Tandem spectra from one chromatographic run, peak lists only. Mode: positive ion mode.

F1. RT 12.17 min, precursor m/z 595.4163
593.4086/53%  593.3681/84%  593.3358/50%  592.4995/44%  575.0247/50%  574.5429/50%  548.2682/42%  526.3721/43%  525.2902/100%  510.2699/54%  476.1377/42%  461.3845/42%  452.3690/47%  430.9088/44%  331.1654/42%  323.1764/42%  245.0965/52%  226.9539/81%  205.1296/58%  200.0972/47%  184.8904/45%  158.9897/43%

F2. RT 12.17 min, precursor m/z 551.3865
549.3307/71%  549.2703/41%  548.5364/100%  526.3037/52%  484.2731/42%  481.2631/69%  479.0073/44%  469.1651/46%  465.2473/44%  417.9323/47%  413.2719/52%  337.2504/61%  311.1967/48%  298.3117/50%  281.9383/36%  280.1872/36%  268.3070/45%  243.9487/51%  229.2276/41%  228.2827/43%  145.9548/47%  111.0421/42%

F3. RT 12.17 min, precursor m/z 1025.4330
883.5099/12%  860.9760/10%  809.9156/9%  687.4279/10%  685.4415/16%  673.6067/10%  494.5311/10%  478.8505/9%  365.1721/10%  365.1342/22%  362.9219/100%  361.2363/9%  361.2023/10%  359.1355/12%  359.1030/12%  315.2354/9%  305.0085/12%  294.0419/9%  281.9483/9%  227.9521/9%  226.9507/62%  158.9651/16%

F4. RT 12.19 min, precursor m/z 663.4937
661.4822/3%  661.3732/4%  608.3930/14%  607.4783/3%  607.3915/34%  552.3325/11%  551.3279/18%  525.3333/3%  497.3099/3%  497.2729/8%  496.2688/23%  495.3706/3%  495.2665/100%  479.6619/3%  440.2099/12%  439.2039/63%  438.5093/3%  384.1418/5%  383.1413/18%  362.9259/3%  327.0794/7%  226.9475/4%

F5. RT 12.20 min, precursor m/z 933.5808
931.6384/9%  927.3377/11%  685.4368/11%  525.0096/11%  498.6573/9%  389.0630/9%  294.9406/11%  274.1430/9%  273.1689/45%  273.0974/18%  272.2050/12%  272.0811/10%  271.1821/13%  271.1182/27%  271.0790/100%  270.1919/11%  269.2142/9%  267.1810/13%  265.9626/16%  247.0010/11%  238.9780/8%  226.9484/9%

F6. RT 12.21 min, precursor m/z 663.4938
661.5429/3%  610.4171/3%  609.3967/6%  608.3959/29%  607.3914/65%  595.9373/5%  552.3330/10%  551.3270/24%  541.2941/4%  531.8373/4%  497.2784/10%  496.2716/51%  495.2670/100%  440.2068/26%  439.2039/54%  430.9227/5%  388.8547/5%  384.1459/5%  383.1411/28%  362.9278/4%  327.0724/7%  226.9517/4%

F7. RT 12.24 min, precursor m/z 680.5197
678.4703/4%  678.4258/3%  666.4572/5%  665.4620/20%  664.4578/58%  663.4546/100%  609.4104/3%  608.3928/6%  607.3898/10%  553.3488/5%  552.3323/18%  551.3289/31%  540.2758/3%  497.2811/6%  496.2685/26%  495.2654/82%  441.2132/9%  440.2073/9%  439.2030/31%  406.9516/3%  383.1404/9%  226.9531/3%

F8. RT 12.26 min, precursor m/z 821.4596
819.6223/13%  819.4714/9%  818.6126/12%  817.6091/12%  755.4359/6%  753.4210/8%  687.4387/13%  686.5209/6%  686.4393/58%  685.4349/100%  423.2450/6%  301.9966/6%  226.9507/12%  175.0005/7%  164.1445/6%  163.1343/6%  162.1278/13%  160.1109/10%  157.0843/6%  155.1329/7%  129.9882/9%  109.1009/6%

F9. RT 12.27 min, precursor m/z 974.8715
838.8356/13%  702.8585/9%  655.5023/9%  634.8821/9%  566.8947/11%  432.9020/9%  362.9295/18%  316.3201/12%  316.2289/15%  316.1102/15%  315.2229/97%  315.1058/100%  314.2176/29%  313.2105/43%  313.1242/15%  311.1864/25%  310.2920/9%  309.1293/43%  308.1823/9%  294.9419/11%  294.1991/11%  226.9498/40%

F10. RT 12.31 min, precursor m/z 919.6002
917.7527/3%  854.7120/2%  685.4326/4%  591.3265/2%  430.9144/3%  262.1322/3%  261.1612/3%  261.1295/17%  260.1649/9%  259.1131/5%  259.0771/5%  258.1822/4%  258.1021/17%  257.2597/2%  257.0997/100%  253.1770/2%  245.9228/2%  228.9595/2%  226.9493/4%  213.1452/3%  174.1224/2%  70.8834/3%

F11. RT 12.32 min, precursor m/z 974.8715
906.7571/8%  838.8389/11%  702.8535/8%  685.4417/7%  634.8900/9%  430.9112/10%  362.9260/21%  316.2268/23%  316.1086/9%  315.3061/7%  315.2260/63%  315.1048/100%  314.2078/10%  313.2064/20%  311.9281/12%  311.1869/11%  310.1355/12%  309.1300/26%  271.8510/7%  270.9780/8%  257.2226/7%  226.9514/44%

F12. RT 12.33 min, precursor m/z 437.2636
435.3518/50%  435.2770/45%  435.2198/55%  435.1484/100%  434.6961/60%  434.1985/51%  434.1535/46%  406.2442/55%  311.2564/63%  299.1198/44%  120.9920/45%

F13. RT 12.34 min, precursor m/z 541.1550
539.2836/84%  539.2394/52%  538.3512/93%  538.2750/52%  521.1224/81%  505.1086/54%  495.5279/92%  494.5329/100%  467.7097/52%  336.9314/60%  327.9726/52%  303.0693/59%  300.0668/53%  284.9967/52%  270.9730/63%  265.9655/83%  226.9500/52%  217.9738/57%  200.9565/53%  136.0062/52%  134.9991/55%  129.9882/51%

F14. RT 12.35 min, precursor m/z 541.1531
539.3147/49%  539.2795/50%  539.1957/42%  538.5792/49%  507.3175/38%  507.1104/38%  506.1029/38%  505.1061/64%  495.5373/42%  494.5342/61%  454.8560/39%  404.9576/38%  401.9402/68%  344.0435/39%  341.1820/38%  301.0600/38%  281.0519/67%  272.9772/37%  270.9742/100%  265.9619/45%  197.9778/36%  129.9835/44%

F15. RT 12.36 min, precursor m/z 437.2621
435.2601/70%  435.2223/61%  434.2064/71%  430.8259/91%  371.1654/71%  368.9493/82%  365.2593/75%  354.0459/80%  301.2050/80%  240.9991/71%  229.1190/63%  166.0172/100%  100.9325/91%

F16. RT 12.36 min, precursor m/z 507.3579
505.3476/26%  505.3116/40%  504.5061/100%  504.3543/29%  495.5816/25%  459.2224/40%  458.2868/35%  441.2954/32%  439.2581/23%  438.2330/29%  437.2839/24%  437.2332/49%  436.0283/25%  419.1856/23%  392.0224/24%  347.1837/30%  339.3104/23%  304.9788/29%  299.1608/28%  265.9597/25%  233.9841/25%  127.0447/33%

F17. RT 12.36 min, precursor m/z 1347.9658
1150.7834/3%  1073.9469/3%  873.5197/3%  860.4792/3%  817.6168/3%  744.8434/3%  703.4507/3%  695.5629/5%  688.4369/7%  687.4374/11%  686.4374/37%  686.1240/3%  685.4355/100%  685.3151/3%  684.8998/3%  680.8860/3%  670.9598/3%  612.1258/3%  605.1216/4%  498.8957/4%  430.9142/3%  430.7144/3%

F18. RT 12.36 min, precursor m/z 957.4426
953.4657/15%  830.4787/10%  781.8795/11%  686.4382/21%  685.4383/26%  517.9158/12%  301.1272/29%  301.0872/11%  299.2238/10%  299.1471/11%  299.1195/19%  298.1706/12%  297.1977/24%  297.1271/10%  294.9379/36%  293.1418/10%  291.1591/18%  226.9513/100%  197.0355/10%  160.9676/11%  158.9639/10%  95.9134/10%

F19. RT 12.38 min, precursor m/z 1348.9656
1036.7717/5%  1028.8176/4%  1024.6483/4%  697.8585/5%  696.5827/4%  688.4427/4%  687.4395/9%  686.4416/40%  685.7285/4%  685.4358/100%  667.7844/4%  624.5242/4%  605.9208/4%  474.9360/4%  437.1179/4%  430.9117/5%  381.8903/5%  352.9165/4%  304.9634/4%  244.9223/4%  226.9457/5%  197.9808/4%

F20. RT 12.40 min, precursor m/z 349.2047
347.1671/100%  347.1323/92%  345.9582/70%  332.2708/70%  310.2044/100%  265.9656/100%  236.1685/76%  232.0892/76%  218.1766/74%  197.9725/70%  158.9547/78%  67.0831/92%

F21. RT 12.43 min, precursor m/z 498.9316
497.3551/6%  497.2589/10%  495.5295/15%  495.3781/5%  481.3048/5%  458.9488/5%  430.9046/5%  414.1460/6%  373.2191/6%  362.9298/14%  317.9897/6%  294.9368/6%  265.9621/5%  243.2500/7%  227.9483/12%  226.9510/100%  223.0256/7%  216.0130/5%  165.1929/7%  159.9696/6%  158.9631/24%  151.1048/7%

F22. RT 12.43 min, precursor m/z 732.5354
732.5463/9%  729.4612/12%  728.4656/5%  702.9711/6%  689.4518/8%  688.9623/6%  688.4429/33%  687.4410/100%  686.4360/26%  665.4611/8%  664.4576/14%  663.4565/20%  607.3914/6%  585.3809/5%  553.3392/6%  551.3815/6%  551.3188/6%  495.2675/23%  439.2001/13%  430.9174/8%  414.2310/5%  226.9507/15%

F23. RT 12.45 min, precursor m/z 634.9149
633.3713/11%  585.4092/9%  570.3063/13%  569.3198/12%  541.4224/9%  502.0244/9%  498.8990/15%  430.9138/41%  362.9254/53%  337.0053/10%  307.6931/10%  294.9477/9%  291.2357/9%  265.9619/18%  244.0728/9%  235.1847/9%  228.9503/15%  227.9529/13%  226.9496/100%  226.8958/9%  158.9641/50%  90.9768/9%

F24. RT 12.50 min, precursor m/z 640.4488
638.5693/69%  637.5313/80%  636.5096/79%  597.5603/85%  580.9654/62%  570.3225/100%  532.2776/75%  505.3521/79%  445.9476/70%  419.2352/61%  382.9138/64%  377.9854/66%  361.1573/84%  330.9521/61%  287.1202/59%  284.2819/70%  284.2585/69%  283.2731/61%  226.9487/77%  174.9347/64%  171.0670/59%  135.0081/66%

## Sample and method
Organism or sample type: Pseudomonas
MS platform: maXis
Study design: Pseudomonas isolates from human cystic fibrosis lungs were cultured and extracted with ethyl acetate or methanol for metabolomics. Controls are solvent or medium blanks. The design compares extraction solvents across isolates.
Preparation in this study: Bacterial cultures extracted with ethyl acetate or methanol; LC-MS on a maXis qTOF.
Run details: extract: methanol
Data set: Pseudomonas Isolates HumanLung CF
MassIVE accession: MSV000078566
